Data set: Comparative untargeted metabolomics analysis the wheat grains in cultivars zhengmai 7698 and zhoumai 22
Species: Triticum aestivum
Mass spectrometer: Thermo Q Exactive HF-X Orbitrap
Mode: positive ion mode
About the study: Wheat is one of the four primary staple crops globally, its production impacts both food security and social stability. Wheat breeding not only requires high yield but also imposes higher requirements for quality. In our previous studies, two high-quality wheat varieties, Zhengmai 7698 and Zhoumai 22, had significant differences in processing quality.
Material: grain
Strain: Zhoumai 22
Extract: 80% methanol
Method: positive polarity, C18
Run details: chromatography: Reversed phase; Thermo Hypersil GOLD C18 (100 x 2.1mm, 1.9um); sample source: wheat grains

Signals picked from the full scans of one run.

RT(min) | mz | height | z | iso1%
7.52 | 383.2039 | 1.7e7 | 1 | 20
7.52 | 248.1621 | 6.9e6 | - | -
7.52 | 382.2263 | 4.9e6 | - | -
7.53 | 181.0495 | 2.9e7 | 1 | 9
7.53 | 279.1590 | 2.4e7 | - | -
7.53 | 579.2926 | 8.5e6 | 1 | 38
7.53 | 347.1896 | 4.4e6 | - | -
7.53 | 121.0285 | 4.1e6 | - | -
7.53 | 363.1113 | 4.0e6 | - | -
7.54 | 339.1907 | 2.2e7 | 1 | 20
7.54 | 263.2369 | 7.5e6 | 1 | 19
7.55 | 336.2305 | 6.3e6 | - | -
7.56 | 150.0155 | 4.8e6 | - | -
7.56 | 398.7617 | 4.3e6 | - | -
7.56 | 153.0049 | 4.2e6 | - | -
7.57 | 292.2246 | 1.9e7 | 1 | 18
7.57 | 319.2245 | 1.8e7 | 1 | 22
7.57 | 534.3165 | 1.5e7 | 1 | 26
7.57 | 512.3345 | 1.4e7 | 1 | 27
7.57 | 368.4249 | 4.4e6 | 1 | 25
7.57 | 330.2037 | 3.8e6 | - | -
7.58 | 272.2947 | 5.8e6 | - | -
7.58 | 419.2402 | 5.0e6 | 1 | 28
7.59 | 349.2348 | 4.9e6 | 1 | 22
7.60 | 419.1827 | 7.1e6 | 1 | 25
7.60 | 447.3231 | 6.7e6 | 1 | 30
7.60 | 362.2664 | 5.3e6 | 1 | 22
7.60 | 453.3339 | 3.8e6 | 1 | 32
7.61 | 134.9965 | 1.2e7 | - | -
7.61 | 882.5182 | 4.7e6 | - | -
7.62 | 319.1304 | 2.7e7 | 1 | 25
7.62 | 133.0346 | 1.7e7 | - | -
7.62 | 167.0227 | 9.3e6 | - | -
7.62 | 297.1485 | 6.3e6 | 1 | 28
7.62 | 270.1829 | 4.0e6 | - | -
7.63 | 337.1772 | 6.4e6 | - | -
7.64 | 220.1309 | 1.1e7 | 1 | 12
7.64 | 267.1931 | 4.3e6 | - | -
7.65 | 339.2505 | 1.9e7 | 1 | 20
7.65 | 880.5006 | 3.9e6 | - | -
7.66 | 261.2214 | 1.6e7 | 1 | 18
7.66 | 367.2454 | 7.6e6 | 1 | 21
7.66 | 136.0043 | 5.3e6 | - | -
7.66 | 377.7605 | 4.3e6 | - | -
7.67 | 310.2353 | 9.2e6 | - | -
7.67 | 352.2248 | 4.6e6 | 1 | 22
7.67 | 281.2953 | 4.4e6 | - | -
7.68 | 234.1829 | 2.3e7 | 1 | 16
7.68 | 212.2010 | 1.9e7 | 1 | 13
7.68 | 266.2090 | 6.0e6 | 1 | 17
7.68 | 764.5196 | 4.1e6 | - | -
7.69 | 279.2511 | 8.4e6 | - | -
7.69 | 223.0638 | 5.2e6 | - | -
7.70 | 297.2619 | 1.0e7 | 1 | 11
7.70 | 380.2108 | 1.0e7 | 1 | 20
7.70 | 103.0070 | 6.8e6 | - | -
7.70 | 309.2039 | 5.4e6 | 1 | 20
7.70 | 297.0825 | 4.9e6 | 1 | 18
7.70 | 217.1564 | 4.7e6 | - | -
7.71 | 334.2143 | 2.4e7 | - | -
7.71 | 320.2468 | 1.3e7 | 1 | 7
7.71 | 135.0327 | 9.9e6 | - | -
7.71 | 431.2882 | 7.8e6 | 1 | 29
7.72 | 318.2621 | 4.6e6 | - | -
7.73 | 903.4967 | 5.1e6 | - | -
7.74 | 857.5146 | 1.4e7 | 1 | 47
7.74 | 881.5143 | 9.5e6 | - | -
7.74 | 363.2505 | 8.6e6 | 1 | 23
7.74 | 345.2402 | 8.2e6 | 1 | 18
7.74 | 399.7696 | 6.2e6 | 2 | 48
7.74 | 347.2558 | 4.0e6 | - | -
7.74 | 353.1850 | 3.9e6 | - | -
7.74 | 298.2741 | 3.7e6 | 1 | 28
7.75 | 336.2308 | 5.5e6 | - | -
7.75 | 382.2267 | 5.3e6 | - | -
7.75 | 281.1907 | 4.5e6 | - | -
7.77 | 316.1796 | 1.2e7 | 1 | 15
7.77 | 284.1534 | 6.2e6 | - | -
7.77 | 165.0608 | 4.5e6 | - | -
7.77 | 324.2509 | 3.8e6 | - | -
7.78 | 445.3039 | 4.7e6 | - | -
7.79 | 206.1153 | 1.0e7 | 1 | 12
7.79 | 365.1998 | 7.3e6 | 1 | 21
7.79 | 179.1431 | 4.1e6 | - | -
7.81 | 330.3365 | 2.9e7 | 1 | 21
7.81 | 351.2505 | 1.4e7 | 1 | 22
7.81 | 296.2284 | 7.6e6 | - | -
7.82 | 315.1930 | 2.1e7 | 1 | 21
7.82 | 185.1149 | 5.6e6 | - | -
7.83 | 405.2610 | 1.7e7 | 1 | 26
7.83 | 365.2681 | 1.2e7 | 1 | 25
7.83 | 387.2504 | 7.6e6 | 1 | 27
7.84 | 247.1306 | 3.9e6 | - | -
7.85 | 419.2765 | 3.7e6 | - | -
7.85 | 322.2716 | 2.3e7 | 1 | 19
7.85 | 301.0835 | 1.4e7 | 1 | 20
7.85 | 353.2681 | 4.7e6 | 1 | 27
7.86 | 367.2153 | 9.9e6 | 1 | 22
7.86 | 301.2138 | 8.9e6 | 1 | 23
7.86 | 409.1937 | 7.9e6 | 1 | 19
7.86 | 477.1812 | 6.0e6 | 1 | 21
7.86 | 403.1765 | 5.4e6 | 1 | 23
7.87 | 349.2049 | 2.0e7 | 1 | 24
7.87 | 427.3571 | 6.1e6 | 1 | 33
7.87 | 309.2423 | 5.9e6 | 1 | 21
7.87 | 317.1802 | 5.0e6 | - | -
7.87 | 335.1892 | 4.0e6 | - | -
7.88 | 554.5142 | 5.1e6 | 1 | 46
7.89 | 284.2948 | 1.7e7 | 1 | 20
7.89 | 455.2407 | 9.4e6 | 1 | 28
7.89 | 346.2717 | 3.9e6 | - | -
7.90 | 339.1907 | 2.6e7 | 1 | 19
7.91 | 277.2162 | 2.8e7 | 1 | 20
7.91 | 286.3104 | 1.1e7 | 1 | 20
7.91 | 359.2557 | 5.5e6 | 1 | 25
7.91 | 333.1738 | 4.4e6 | - | -
7.93 | 379.1137 | 2.2e7 | 1 | 15
7.93 | 369.1618 | 2.0e7 | 1 | 16
7.93 | 599.2634 | 1.1e7 | 1 | 27
7.93 | 405.1229 | 6.0e6 | - | -
7.93 | 373.0968 | 5.3e6 | - | -
7.94 | 447.1011 | 1.1e7 | 1 | 14
7.94 | 330.3002 | 1.0e7 | 1 | 20
7.94 | 441.0842 | 5.6e6 | - | -
7.94 | 509.0717 | 4.3e6 | - | -
7.97 | 449.3390 | 9.9e6 | - | -
7.98 | 293.2087 | 2.8e7 | 1 | 18
7.98 | 242.2843 | 1.2e7 | 1 | 18
7.98 | 507.3084 | 6.5e6 | 1 | 36
8.00 | 249.1825 | 1.8e7 | 1 | 14
8.01 | 334.2351 | 5.6e6 | - | -
8.02 | 358.1640 | 4.5e6 | 2 | 37
8.03 | 197.0785 | 6.5e6 | - | -
8.04 | 415.2819 | 6.3e6 | 1 | 26
8.05 | 437.3024 | 7.6e6 | 1 | 28
8.06 | 762.9844 | 4.0e6 | - | -
8.07 | 272.1985 | 5.4e6 | 1 | 17
8.07 | 629.4022 | 5.4e6 | 1 | 41
8.08 | 335.2191 | 2.6e7 | 1 | 16
8.08 | 322.2716 | 1.6e7 | 1 | 18
8.08 | 357.2011 | 4.7e6 | - | -
8.08 | 214.2166 | 4.3e6 | - | -
8.09 | 220.9346 | 1.0e7 | - | -
8.09 | 569.3447 | 6.1e6 | 1 | 31
8.09 | 581.3652 | 3.8e6 | 1 | 37
8.10 | 361.2348 | 1.8e7 | 1 | 23
8.10 | 493.3131 | 1.3e7 | 1 | 31
8.10 | 537.3384 | 6.4e6 | 1 | 32
8.11 | 405.2610 | 2.5e7 | 1 | 26
8.11 | 449.2872 | 1.9e7 | 1 | 27
8.11 | 396.4563 | 6.7e6 | 1 | 33
8.12 | 403.2454 | 5.3e6 | 1 | 26
8.13 | 183.0628 | 9.1e6 | - | -
8.13 | 465.3913 | 4.9e6 | 1 | 30
8.14 | 771.4074 | 5.0e6 | 1 | 45
8.15 | 423.2834 | 4.8e6 | 1 | 24
8.15 | 255.2319 | 4.3e6 | - | -
8.16 | 537.3560 | 1.4e7 | 1 | 36
8.17 | 455.2403 | 2.4e7 | 1 | 28
8.17 | 307.2608 | 4.3e6 | - | -
8.18 | 325.1625 | 1.2e7 | 1 | 15
8.18 | 295.1330 | 6.8e6 | 1 | 25
8.18 | 583.3607 | 4.6e6 | 1 | 37
8.18 | 331.2241 | 4.5e6 | 1 | 20
8.18 | 251.2370 | 4.0e6 | - | -
8.18 | 183.1381 | 4.0e6 | - | -
8.19 | 298.2740 | 1.4e7 | 1 | 21
8.19 | 358.1641 | 1.2e7 | 2 | 33
8.19 | 353.2683 | 1.0e7 | 1 | 22
8.19 | 336.2302 | 7.9e6 | - | -
8.19 | 261.2214 | 4.1e6 | - | -
8.20 | 280.2635 | 1.5e7 | 1 | 23
8.20 | 351.2506 | 6.7e6 | - | -
8.20 | 367.2146 | 4.3e6 | - | -
8.21 | 322.2717 | 1.8e7 | 1 | 19
8.21 | 315.1929 | 1.7e7 | 1 | 17
8.21 | 337.2345 | 5.2e6 | - | -
8.21 | 311.2580 | 4.4e6 | - | -
8.21 | 415.2575 | 3.7e6 | - | -
8.22 | 214.2166 | 1.5e7 | 1 | 15
8.22 | 236.1986 | 1.0e7 | 1 | 13
8.22 | 267.1931 | 1.0e7 | 1 | 14
8.22 | 289.1750 | 4.7e6 | - | -
8.22 | 420.2145 | 4.1e6 | - | -
8.23 | 397.2929 | 6.8e6 | 1 | 25
8.25 | 364.2819 | 1.3e7 | 1 | 20
8.26 | 276.2322 | 1.2e7 | 1 | 22
8.26 | 498.2591 | 4.2e6 | 1 | 24
8.27 | 407.2403 | 3.9e6 | 1 | 32
8.28 | 625.3193 | 1.1e7 | 1 | 34
8.29 | 351.2207 | 6.3e6 | 1 | 23
8.30 | 452.3623 | 6.5e6 | 1 | 36
8.30 | 367.2605 | 4.3e6 | 1 | 21
8.30 | 133.0025 | 4.2e6 | - | -
8.30 | 584.5013 | 3.8e6 | 1 | 36
8.31 | 337.2048 | 2.7e7 | 1 | 19
8.31 | 483.2715 | 2.5e7 | 1 | 31
8.31 | 341.2064 | 2.2e7 | 1 | 19
8.31 | 279.2319 | 1.7e7 | 1 | 20
8.31 | 263.2369 | 1.6e7 | 1 | 21
